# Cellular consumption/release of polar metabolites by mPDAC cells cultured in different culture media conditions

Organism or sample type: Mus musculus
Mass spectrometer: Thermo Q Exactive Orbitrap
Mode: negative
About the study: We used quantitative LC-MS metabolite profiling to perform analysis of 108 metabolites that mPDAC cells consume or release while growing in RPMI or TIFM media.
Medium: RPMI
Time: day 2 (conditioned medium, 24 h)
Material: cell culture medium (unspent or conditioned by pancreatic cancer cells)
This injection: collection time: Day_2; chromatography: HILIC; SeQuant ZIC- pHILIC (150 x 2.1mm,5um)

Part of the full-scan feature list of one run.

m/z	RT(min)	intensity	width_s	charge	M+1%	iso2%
94.773	8.16	4.3e4	18	-	-	-
105.986	8.16	4.2e4	11	-	-	-
102.876	8.16	4.1e4	8	-	-	-
89.206	8.16	3.8e4	16	-	-	-
119.947	8.16	3.5e4	18	-	-	-
125.902	8.16	3.3e4	25	-	-	-
82.274	8.16	3.0e4	13	-	-	-
425.126	8.18	2.3e5	18	-	-	-
80.289	8.18	2.1e5	14	-	-	-
198.036	8.18	1.4e5	25	-	-	-
202.050	8.18	1.2e5	15	-	-	-
123.049	8.18	1.2e5	13	-	-	-
424.130	8.18	1.1e5	19	-	-	-
154.072	8.18	9.7e4	13	-	-	-
865.186	8.18	9.3e4	16	-	-	-
423.937	8.18	8.7e4	15	-	-	-
91.950	8.18	8.0e4	11	-	-	-
398.133	8.18	7.9e4	15	-	-	-
350.365	8.18	6.6e4	18	-	-	-
168.752	8.18	6.3e4	15	-	-	-
335.149	8.18	6.2e4	14	-	-	-
245.159	8.18	6.0e4	14	-	-	-
76.040	8.18	5.9e4	13	-	-	-
97.521	8.18	5.9e4	14	-	-	-
189.098	8.18	5.7e4	11	-	-	-
128.692	8.18	5.4e4	14	-	-	-
395.754	8.18	5.3e4	9	-	-	-
227.528	8.18	5.2e4	11	-	-	-
284.026	8.18	5.1e4	21	-	-	-
104.414	8.18	5.0e4	15	-	-	-
211.733	8.18	5.0e4	15	-	-	-
88.799	8.18	4.9e4	12	-	-	-
484.931	8.18	4.9e4	11	-	-	-
541.274	8.18	4.9e4	15	-	-	-
99.418	8.18	4.8e4	15	-	-	-
85.180	8.18	4.8e4	13	-	-	-
85.193	8.18	4.7e4	8	-	-	-
256.741	8.18	4.7e4	8	-	-	-
119.312	8.18	4.6e4	20	-	-	-
105.003	8.18	4.6e4	31	-	-	-
506.358	8.18	4.5e4	12	-	-	-
85.213	8.18	4.3e4	13	-	-	-
784.742	8.18	4.1e4	12	-	-	-
90.447	8.18	4.1e4	12	-	-	-
116.061	8.18	3.8e4	12	-	-	-
72.690	8.18	3.7e4	13	-	-	-
102.372	8.18	3.7e4	14	-	-	-
137.998	8.18	3.6e4	7	-	-	-
87.592	8.18	3.5e4	14	-	-	-
75.796	8.18	3.5e4	15	-	-	-
115.968	8.18	3.4e4	9	-	-	-
157.086	8.20	2.0e5	13	-	-	-
132.031	8.20	1.6e5	14	-	-	-
240.062	8.20	1.5e5	19	-	-	-
312.163	8.20	1.0e5	14	-	-	-
169.100	8.20	9.6e4	86	-	-	-
159.453	8.20	7.9e4	12	-	-	-
242.043	8.20	7.2e4	19	-	-	-
259.050	8.20	7.1e4	20	-	-	-
294.398	8.20	6.8e4	11	-	-	-
159.571	8.20	6.8e4	15	-	-	-
264.922	8.20	6.7e4	14	-	-	-
469.737	8.20	6.3e4	15	-	-	-
350.359	8.20	6.2e4	18	-	-	-
586.765	8.20	6.1e4	13	-	-	-
301.905	8.20	5.8e4	14	-	-	-
136.086	8.20	5.5e4	14	-	-	-
287.176	8.20	5.5e4	14	-	-	-
256.744	8.20	5.4e4	16	-	-	-
121.884	8.20	5.1e4	16	-	-	-
360.118	8.20	5.0e4	15	-	-	-
109.795	8.20	4.9e4	16	-	-	-
345.181	8.20	4.7e4	20	-	-	-
237.872	8.20	4.7e4	15	-	-	-
115.958	8.20	4.5e4	12	-	-	-
113.226	8.20	4.5e4	11	-	-	-
94.328	8.20	4.2e4	7	-	-	-
74.216	8.20	4.1e4	11	-	-	-
71.795	8.20	3.7e4	19	-	-	-
73.602	8.20	3.6e4	13	-	-	-
74.199	8.20	3.5e4	12	-	-	-
89.206	8.20	3.5e4	12	-	-	-
74.203	8.20	3.5e4	9	-	-	-
70.628	8.20	3.1e4	15	-	-	-
136.053	8.22	2.2e5	14	-	-	-
118.042	8.22	2.2e5	13	-	-	-
159.514	8.22	1.5e5	14	-	-	-
96.986	8.22	1.3e5	74	-	-	-
359.137	8.22	1.2e5	14	-	-	-
156.057	8.22	1.2e5	8	-	-	-
191.053	8.22	1.1e5	16	-	-	-
343.134	8.22	1.0e5	13	-	-	-
469.733	8.22	6.5e4	15	-	-	-
383.126	8.22	6.1e4	6	-	-	-
221.007	8.22	5.9e4	16	-	-	-
384.522	8.22	5.8e4	18	-	-	-
184.704	8.22	5.8e4	15	-	-	-
753.669	8.22	5.4e4	9	-	-	-
216.296	8.22	5.3e4	8	-	-	-
144.137	8.22	5.1e4	18	-	-	-
85.203	8.22	4.8e4	8	-	-	-
81.553	8.22	4.6e4	13	-	-	-
115.041	8.22	4.3e4	14	-	-	-
80.966	8.22	4.3e4	19	-	-	-
98.940	8.22	3.6e4	11	-	-	-
74.844	8.22	3.6e4	19	-	-	-
236.006	8.24	2.3e5	26	-	-	-
105.020	8.24	1.5e5	12	-	-	-
261.053	8.24	1.4e5	15	-	-	-
273.103	8.24	1.3e5	7	-	-	-
638.054	8.24	1.2e5	18	-	-	-
269.096	8.24	1.1e5	9	-	-	-
189.078	8.24	1.1e5	18	-	-	-
218.072	8.24	5.5e4	21	-	-	-
188.418	8.24	5.4e4	15	-	-	-
507.194	8.24	5.1e4	11	-	-	-
232.614	8.24	4.7e4	8	-	-	-
250.854	8.24	4.2e4	13	-	-	-
75.009	8.24	3.9e4	36	-	-	-
117.436	8.24	3.8e4	8	-	-	-
85.184	8.24	3.5e4	11	-	-	-
340.999	8.26	7.0e4	8	-	-	-
282.002	8.26	5.7e4	18	-	-	-
257.006	8.26	4.1e4	8	-	-	-
130.052	8.26	3.4e4	14	-	-	-
156.100	8.28	1.3e5	16	-	-	-
105.001	8.28	9.0e4	96	-	-	-
323.050	8.28	4.6e4	8	-	-	-
328.166	8.28	3.2e4	7	-	-	-
503.104	8.30	1.4e5	11	-	-	-
108.030	8.30	7.0e4	7	-	-	-
495.118	8.30	6.4e4	24	-	-	-
242.105	8.30	6.1e4	25	-	-	-
105.937	8.30	6.0e4	32	-	-	-
115.004	8.30	4.7e4	11	-	-	-
159.517	8.30	3.5e4	8	-	-	-
188.452	8.30	3.0e4	8	-	-	-
157.086	8.31	5.7e4	7	-	-	-
94.990	8.31	4.5e4	5	-	-	-
149.047	8.31	4.2e4	5	-	-	-
238.110	8.31	2.6e4	11	-	-	-
336.152	8.31	2.3e4	5	-	-	-
330.145	8.31	2.1e4	7	-	-	-
98.808	8.31	1.9e4	18	-	-	-
301.127	8.33	9.9e4	10	-	-	-
502.107	8.33	7.6e4	9	-	-	-
225.073	8.33	5.6e4	8	-	-	-
359.980	8.33	3.7e4	12	-	-	-
201.079	8.33	2.9e4	7	-	-	-
340.589	8.33	2.3e4	5	-	-	-
173.058	8.35	1.0e5	11	-	-	-
304.018	8.35	3.4e4	12	-	-	-
265.150	8.35	3.3e4	25	-	-	-
191.021	8.35	3.1e4	13	-	-	-
177.042	8.35	3.0e4	10	-	-	-
215.058	8.35	3.0e4	10	-	-	-
170.084	8.35	2.4e4	24	-	-	-
354.035	8.37	1.5e5	12	-	-	-
415.013	8.37	6.6e4	12	-	-	-
135.046	8.37	5.3e4	32	-	-	-
401.046	8.37	2.6e4	8	-	-	-
77.970	8.37	2.4e4	19	-	-	-
297.155	8.37	2.2e4	23	-	-	-
195.907	8.39	2.2e5	34	-	-	-
276.014	8.39	1.2e5	17	-	-	-
122.026	8.39	3.2e4	12	-	-	-
172.994	8.39	3.0e4	18	-	-	-
865.167	8.39	2.5e4	10	-	-	-
339.203	8.39	2.3e4	25	-	-	-
347.025	8.39	2.0e4	7	-	-	-
192.913	8.41	7.3e4	36	-	-	-
302.003	8.41	6.1e4	25	-	-	-
156.088	8.41	5.3e4	8	-	-	-
294.024	8.41	4.9e4	16	-	-	-
302.674	8.41	2.9e4	8	-	-	-
94.978	8.43	9.3e4	10	-	-	-
137.941	8.43	4.6e4	18	-	-	-
511.998	8.43	4.3e4	14	-	-	-
196.905	8.45	6.9e4	30	-	-	-
362.061	8.45	2.8e4	17	-	-	-
115.922	8.45	2.6e4	25	-	-	-
259.132	8.45	2.2e4	17	-	-	-
94.990	8.47	4.5e4	11	-	-	-
493.987	8.47	3.8e4	13	-	-	-
115.005	8.47	3.4e4	11	-	-	-
118.928	8.47	2.1e4	18	-	-	-
142.016	8.47	2.1e4	10	-	-	-
411.093	8.50	9.0e4	27	-	-	-
157.052	8.50	3.2e4	24	-	-	-
284.270	8.50	2.4e4	16	-	-	-
485.137	8.50	2.2e4	24	-	-	-
179.036	8.50	2.2e4	35	-	-	-
196.912	8.50	2.1e4	34	-	-	-
349.727	8.50	2.1e4	10	-	-	-
553.764	8.52	2.2e4	7	-	-	-
137.025	8.52	2.0e4	35	-	-	-
135.946	8.54	9.6e4	29	-	-	-
211.051	8.54	9.1e4	11	-	-	-
122.968	8.54	6.5e4	34	-	-	-
136.044	8.54	6.1e4	10	-	-	-
